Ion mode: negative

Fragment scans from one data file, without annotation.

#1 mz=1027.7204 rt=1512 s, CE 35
mass;intensity
433.236;100.0
434.239;11.7

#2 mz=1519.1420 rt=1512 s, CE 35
mass;intensity
673.528;100.0
674.531;23.7
733.549;50.7
734.552;13.3
770.568;8.9
830.589;8.7
1459.119;19.7
1460.123;15.0

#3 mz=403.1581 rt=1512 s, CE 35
mass;intensity
235.007;4.5
253.018;6.4
266.025;4.8
292.041;10.2
323.095;4.6
341.285;8.9
359.168;7.0
359.295;5.1
367.137;52.1
368.139;11.7
385.147;100.0
385.274;7.8
386.150;21.0

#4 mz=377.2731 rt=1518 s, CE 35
mass;intensity
263.129;39.4
281.139;16.8
292.983;58.5
315.160;14.2
315.269;42.8
332.304;17.8
333.171;20.9
333.206;12.5
333.245;21.3
333.280;100.0
333.315;32.7
334.283;16.8
356.979;39.2
359.151;24.8
359.186;34.3
359.259;76.6
359.295;16.3
360.262;13.3

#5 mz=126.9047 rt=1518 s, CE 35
mass;intensity
82.944;100.0
84.938;25.6
85.938;4.4

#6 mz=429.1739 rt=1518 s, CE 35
mass;intensity
263.038;4.3
301.090;4.7
302.061;4.1
303.069;6.0
320.072;6.3
342.093;6.8
360.103;7.1
385.311;7.2
385.347;20.9
391.137;4.2
393.152;100.0
394.155;28.2
411.163;62.2
411.290;6.0
411.326;4.9
412.165;15.1

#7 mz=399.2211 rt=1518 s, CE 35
mass;intensity
281.249;6.8
283.243;7.5
327.233;100.0
328.236;14.0
337.311;9.7
355.264;9.2
355.301;6.7
355.340;4.6
381.302;6.0

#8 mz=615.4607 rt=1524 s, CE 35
mass;intensity
193.085;0.6
222.088;3.4
293.212;1.8
311.223;0.6
315.194;0.6
317.210;1.3
331.189;1.4
333.205;1.0
409.309;0.9
411.324;0.9
443.350;3.5
455.315;0.8
482.294;0.7
483.296;0.7
569.455;0.7
571.474;0.8
597.451;9.2
615.460;100.0

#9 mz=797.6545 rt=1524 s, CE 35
mass;intensity
279.234;2.2
281.250;1.7
283.265;0.7
305.249;0.8
307.265;2.5
308.268;1.1
309.280;0.7
311.296;0.7
365.343;0.8
449.315;7.4
708.569;4.1
726.580;13.9
737.559;1.8
738.507;4.2
745.554;0.6
797.653;100.0

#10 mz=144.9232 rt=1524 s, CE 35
mass;intensity
100.933;100.0

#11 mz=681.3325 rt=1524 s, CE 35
mass;intensity
251.085;7.1
267.116;56.8
268.119;4.2
313.158;100.0
314.161;8.8
475.165;10.5
634.614;6.7
635.290;72.9
636.293;15.5

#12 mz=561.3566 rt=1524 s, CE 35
mass;intensity
498.476;5.2
499.487;6.1
525.380;100.0
526.382;27.9
542.466;6.8
543.405;4.7
543.477;7.6

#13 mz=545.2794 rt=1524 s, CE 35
mass;intensity
274.987;11.9
291.989;7.2
292.997;16.9
499.237;8.8
501.253;25.4
501.394;5.3
509.258;5.6
516.240;97.7
517.241;16.1
527.269;100.0
528.271;20.0

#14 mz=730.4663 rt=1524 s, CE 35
mass;intensity
235.134;4.6
255.233;42.1
256.237;4.1
267.160;6.1
281.249;24.1
282.252;6.5
480.310;22.4
670.403;4.3
671.392;28.3
672.395;6.6
684.433;4.7
698.439;100.0
699.443;23.5

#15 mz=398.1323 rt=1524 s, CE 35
mass;intensity
118.899;27.2
362.155;100.0
363.157;17.8
380.122;7.8
398.132;5.7

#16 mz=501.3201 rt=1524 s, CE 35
mass;intensity
415.322;22.1
416.325;5.6
433.332;53.6
434.335;10.8
483.309;100.0
484.312;19.5

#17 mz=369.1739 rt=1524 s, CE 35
mass;intensity
168.989;10.7
218.986;8.0
296.296;16.1
306.288;26.2
307.301;90.3
322.275;11.7
323.296;4.6
324.298;12.5
325.310;5.4
340.285;100.0
350.278;6.0
351.290;94.0
352.200;9.4
352.294;10.1
353.206;7.5

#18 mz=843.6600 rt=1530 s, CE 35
mass;intensity
783.638;100.0
784.643;23.9

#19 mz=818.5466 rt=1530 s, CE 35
mass;intensity
768.554;100.0
769.557;31.8

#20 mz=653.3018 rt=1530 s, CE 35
mass;intensity
285.127;38.7
417.124;5.1
447.134;100.0
448.138;10.3

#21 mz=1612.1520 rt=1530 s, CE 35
mass;intensity
768.553;99.7
769.557;27.3
828.574;100.0
829.577;32.1
1552.130;41.8
1553.133;34.0

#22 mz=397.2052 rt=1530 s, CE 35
mass;intensity
283.264;16.0
285.206;4.8
306.280;4.6
318.207;8.2
324.160;5.7
329.248;21.8
334.320;25.4
335.329;6.2
351.326;5.7
351.363;6.6
352.329;17.9
353.285;29.6
354.301;10.8
378.309;100.0
379.262;4.6
379.285;12.2
379.316;24.5
380.222;4.3

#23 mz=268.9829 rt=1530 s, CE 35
mass;intensity
118.993;17.5
126.905;4.2
189.092;7.3
189.128;9.9
197.191;6.1
211.207;100.0
222.077;6.3
223.206;10.2
225.150;4.1
225.222;42.6
251.201;9.0

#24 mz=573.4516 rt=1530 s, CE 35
mass;intensity
389.342;4.7
401.342;5.4
457.368;4.8
493.440;7.8
511.451;21.3
512.453;5.8
529.461;4.2
537.418;21.5
538.423;5.7
555.440;100.0
556.444;25.5

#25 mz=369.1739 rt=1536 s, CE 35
mass;intensity
168.989;9.8
218.986;7.0
307.300;66.9
308.304;8.4
351.290;100.0
352.293;11.4

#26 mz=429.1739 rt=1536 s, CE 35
mass;intensity
261.023;5.1
300.046;4.6
318.056;6.6
367.173;6.3
385.156;4.4
385.184;9.8
385.310;9.4
385.347;14.6
393.152;78.9
394.155;20.4
408.957;7.7
411.163;100.0
411.326;4.3
412.165;25.7

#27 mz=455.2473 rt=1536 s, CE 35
mass;intensity
375.363;10.1
392.361;6.6
411.362;10.5
419.353;25.5
436.351;50.2
437.329;4.2
437.363;100.0
438.366;14.7

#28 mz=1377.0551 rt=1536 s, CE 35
mass;intensity
575.467;5.1
593.478;100.0
594.481;21.9
768.553;12.3

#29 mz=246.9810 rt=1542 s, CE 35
mass;intensity
130.992;20.9
180.989;100.0

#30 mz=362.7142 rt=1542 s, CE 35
mass;intensity
126.904;13.2
235.897;14.2
255.232;70.8
265.144;10.5
318.288;29.0
318.979;93.5
319.192;10.1
319.228;10.2
319.264;28.1
319.300;75.4
335.294;4.4
344.267;12.4
344.864;53.6
345.151;17.4
345.243;17.6
345.280;33.8
345.316;10.5
362.714;100.0
